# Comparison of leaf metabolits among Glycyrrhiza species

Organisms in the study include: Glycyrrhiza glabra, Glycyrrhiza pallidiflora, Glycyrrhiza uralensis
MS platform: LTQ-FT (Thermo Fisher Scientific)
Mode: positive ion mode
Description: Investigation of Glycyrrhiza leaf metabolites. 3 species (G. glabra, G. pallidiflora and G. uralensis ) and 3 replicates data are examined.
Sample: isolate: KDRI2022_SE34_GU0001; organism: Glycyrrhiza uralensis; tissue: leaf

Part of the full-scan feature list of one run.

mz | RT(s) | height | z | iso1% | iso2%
471.084 | 2003 | 3.2e4 | - | - | -
285.057 | 2003 | 2.4e4 | - | - | -
490.228 | 2003 | 1.7e4 | - | - | -
937.333 | 2003 | 1.7e4 | - | - | -
287.055 | 2004 | 3.9e4 | - | - | -
932.378 | 2004 | 2.5e4 | - | - | -
833.202 | 2004 | 2.0e4 | - | - | -
471.075 | 2006 | 6.2e4 | 1 | 24 | -
438.234 | 2006 | 5.5e4 | - | - | -
914.237 | 2006 | 5.1e4 | 1 | 46 | -
828.248 | 2006 | 4.0e4 | 1 | 46 | -
828.276 | 2006 | 3.8e4 | 1 | 67 | -
468.082 | 2006 | 3.6e4 | 2 | 47 | -
919.136 | 2006 | 3.3e4 | 1 | 46 | -
919.171 | 2006 | 3.1e4 | 1 | 55 | -
1057.382 | 2006 | 2.8e4 | 1 | 56 | -
443.189 | 2006 | 2.8e4 | - | - | -
631.176 | 2006 | 2.6e4 | 1 | 27 | -
224.550 | 2006 | 2.5e4 | - | - | -
235.541 | 2006 | 2.1e4 | 2 | 21 | -
1281.349 | 2006 | 1.9e4 | 1 | 64 | -
533.061 | 2006 | 1.9e4 | - | - | -
695.219 | 2006 | 1.8e4 | - | - | -
811.403 | 2006 | 1.7e4 | - | - | -
833.232 | 2007 | 2.1e4 | 1 | 58 | -
235.545 | 2007 | 1.7e4 | 2 | 33 | -
287.055 | 2008 | 3.8e4 | - | - | -
609.182 | 2011 | 3.5e4 | 1 | 38 | -
475.218 | 2011 | 2.2e4 | - | - | -
388.158 | 2014 | 4.9e4 | - | - | -
943.272 | 2017 | 1.9e4 | - | - | -
235.177 | 2019 | 7.0e4 | - | - | -
469.354 | 2019 | 2.4e4 | - | - | -
388.150 | 2020 | 5.8e4 | 1 | 10 | -
393.105 | 2020 | 3.6e4 | 1 | 23 | -
353.123 | 2020 | 2.2e4 | - | - | -
435.092 | 2020 | 2.1e4 | - | - | -
763.243 | 2020 | 1.7e4 | - | - | -
390.107 | 2020 | 1.7e4 | - | - | -
611.288 | 2022 | 2.3e4 | - | - | -
533.129 | 2023 | 4.0e4 | - | - | -
309.999 | 2023 | 3.3e4 | - | - | -
393.112 | 2024 | 2.8e4 | - | - | -
464.126 | 2024 | 2.4e4 | - | - | -
746.309 | 2026 | 5.2e4 | 1 | 33 | -
751.264 | 2026 | 5.0e4 | 1 | 39 | -
729.282 | 2026 | 2.7e4 | 1 | 30 | -
380.032 | 2027 | 5.2e4 | - | - | -
497.200 | 2027 | 2.7e4 | - | - | -
492.244 | 2027 | 2.3e4 | 1 | 36 | -
463.118 | 2029 | 2.8e4 | - | - | -
463.109 | 2029 | 2.8e4 | 1 | 22 | -
933.268 | 2029 | 2.2e4 | 1 | 49 | -
803.204 | 2030 | 4.0e4 | 1 | 31 | -
810.901 | 2030 | 3.1e4 | - | - | -
271.188 | 2030 | 2.9e4 | - | - | -
932.377 | 2032 | 7.6e4 | 1 | 38 | -
937.333 | 2032 | 5.4e4 | 1 | 46 | 14
932.356 | 2032 | 1.7e4 | - | - | -
904.346 | 2033 | 3.5e4 | 1 | 53 | -
705.201 | 2033 | 2.6e4 | - | - | -
909.301 | 2033 | 2.4e4 | - | - | -
725.266 | 2033 | 2.4e4 | - | - | -
967.344 | 2035 | 3.3e4 | 1 | 48 | -
700.246 | 2035 | 3.2e4 | 1 | 47 | -
962.388 | 2035 | 3.2e4 | 1 | 66 | -
379.039 | 2035 | 2.7e4 | - | - | -
377.042 | 2037 | 3.2e4 | - | - | -
451.124 | 2037 | 2.3e4 | - | - | -
708.208 | 2039 | 2.6e4 | 1 | 52 | -
573.063 | 2039 | 2.2e4 | - | - | -
811.267 | 2039 | 1.8e4 | - | - | -
540.613 | 2039 | 1.7e4 | 3 | 64 | -
235.541 | 2040 | 2.3e4 | - | - | -
236.184 | 2040 | 2.3e4 | - | - | -
1158.462 | 2040 | 2.1e4 | 1 | 61 | -
235.547 | 2040 | 1.8e4 | 2 | 32 | -
519.079 | 2040 | 1.8e4 | - | - | -
380.032 | 2041 | 6.0e4 | - | - | -
1016.232 | 2041 | 3.1e4 | 1 | 52 | -
224.548 | 2041 | 2.0e4 | - | - | -
287.055 | 2043 | 9.6e4 | - | - | -
471.075 | 2043 | 9.1e4 | 1 | 23 | -
919.136 | 2043 | 8.6e4 | 1 | 42 | 14
914.237 | 2043 | 7.9e4 | 1 | 49 | 17
919.170 | 2043 | 7.2e4 | 1 | 48 | 16
224.550 | 2043 | 7.0e4 | 2 | 21 | -
468.082 | 2043 | 4.6e4 | 2 | 62 | -
1057.383 | 2043 | 3.6e4 | - | - | -
224.554 | 2043 | 3.6e4 | 2 | 27 | -
224.553 | 2043 | 3.5e4 | 2 | 25 | -
235.545 | 2043 | 3.1e4 | 2 | 31 | -
692.634 | 2043 | 2.9e4 | - | - | -
235.541 | 2043 | 2.8e4 | - | - | -
916.183 | 2043 | 2.5e4 | - | - | -
914.216 | 2043 | 2.4e4 | - | - | -
285.058 | 2043 | 2.4e4 | - | - | -
287.049 | 2043 | 2.3e4 | - | - | -
287.053 | 2043 | 2.1e4 | - | - | -
999.206 | 2043 | 2.1e4 | - | - | -
